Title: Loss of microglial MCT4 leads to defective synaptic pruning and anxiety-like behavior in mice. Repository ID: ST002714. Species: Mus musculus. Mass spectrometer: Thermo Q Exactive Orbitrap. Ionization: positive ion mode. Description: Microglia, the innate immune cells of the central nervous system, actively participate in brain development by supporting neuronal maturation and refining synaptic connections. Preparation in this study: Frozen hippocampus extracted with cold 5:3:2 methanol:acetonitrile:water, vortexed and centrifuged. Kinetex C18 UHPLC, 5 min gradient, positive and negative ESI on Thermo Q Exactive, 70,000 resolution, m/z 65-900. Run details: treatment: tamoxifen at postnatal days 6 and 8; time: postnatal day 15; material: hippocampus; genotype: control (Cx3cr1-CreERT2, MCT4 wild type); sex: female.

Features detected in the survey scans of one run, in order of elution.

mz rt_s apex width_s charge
90.977 177 1.4e4 5 -
258.900 177 1.0e4 5 -
81.988 177 5.5e3 5 -
124.923 177 5.1e3 5 -
102.034 177 3.4e3 4 -
419.250 177 3.1e3 9 -
226.180 177 2.6e3 4 -
797.530 177 2.2e3 6 -
92.732 177 1.7e3 4 -
101.071 178 4.5e5 8 -
69.045 178 1.2e5 5 -
73.029 178 2.1e4 10 -
74.097 178 1.7e4 6 -
110.522 178 7.2e3 4 -
228.196 178 5.2e3 2 -
176.056 178 4.7e3 5 -
100.076 178 3.6e3 4 -
105.111 178 3.0e3 13 -
113.071 178 6.7e4 3 -
140.082 178 5.0e4 3 -
95.060 178 1.6e4 3 -
179.093 178 1.5e4 2 -
98.071 178 1.2e4 2 -
117.066 178 9.2e3 3 -
120.056 178 6.4e3 3 -
75.055 178 5.9e3 2 -
148.087 178 3.5e3 3 -
224.989 178 2.8e3 8 -
87.174 178 2.2e3 6 -
854.568 178 1.7e3 5 -
81.045 179 9.3e4 2 -
85.040 179 4.7e4 3 -
76.039 179 2.0e4 30 -
97.076 179 6.5e3 3 -
127.087 179 2.8e3 4 -
151.123 179 2.1e3 9 -
153.139 179 1.1e5 4 -
114.066 179 8.3e4 2 1
103.955 179 5.0e4 2 -
798.542 179 4.5e4 3 1
74.071 179 4.0e4 4 -
86.097 179 3.1e4 4 -
804.552 179 2.8e4 6 -
122.925 179 2.8e4 5 -
820.526 179 2.5e4 3 1
105.954 179 2.5e4 3 -
84.619 179 1.8e4 6 -
770.511 179 1.4e4 3 1
274.873 179 1.3e4 3 -
102.091 179 1.2e4 5 -
848.558 179 1.2e4 3 1
145.980 179 1.0e4 3 -
844.526 179 9.9e3 3 1
610.185 179 9.2e3 5 1
90.065 179 9.0e3 3 -
836.521 179 8.4e3 9 1
118.086 179 8.3e3 2 -
359.241 179 8.1e3 4 -
846.541 179 8.0e3 3 1
375.215 179 7.5e3 3 -
207.124 179 7.5e3 4 -
242.926 179 6.3e3 6 -
290.848 179 6.1e3 5 -
152.022 179 6.0e3 3 -
146.975 179 5.9e3 4 -
111.039 179 5.8e3 2 -
772.525 179 5.6e3 3 1
824.557 179 5.2e3 11 1
796.527 179 5.0e3 6 -
87.399 179 4.8e3 4 -
90.177 179 4.7e3 4 -
747.574 179 4.7e3 4 -
85.393 179 4.7e3 8 -
857.588 179 4.6e3 2 -
829.555 179 4.5e3 3 -
84.284 179 4.4e3 5 -
872.558 179 4.0e3 3 -
88.060 179 4.0e3 6 -
866.529 179 3.9e3 11 -
783.070 179 3.5e3 8 -
494.810 179 3.4e3 7 -
772.583 179 3.0e3 5 -
442.796 179 3.0e3 5 -
118.123 179 2.8e3 5 -
292.845 179 2.7e3 4 -
742.539 179 2.7e3 12 -
136.048 179 2.7e3 9 -
233.079 179 2.5e3 6 -
88.171 179 2.4e3 5 -
781.592 179 1.9e3 7 -
870.541 179 1.9e3 5 -
644.591 179 1.9e3 4 -
748.614 179 1.9e3 4 -
99.092 179 1.6e3 4 -
106.951 180 9.1e3 4 -
137.046 180 7.5e3 22 -
830.568 180 7.2e3 26 -
173.079 180 4.7e3 9 -
84.731 180 3.9e3 3 -
155.155 180 3.2e3 8 -
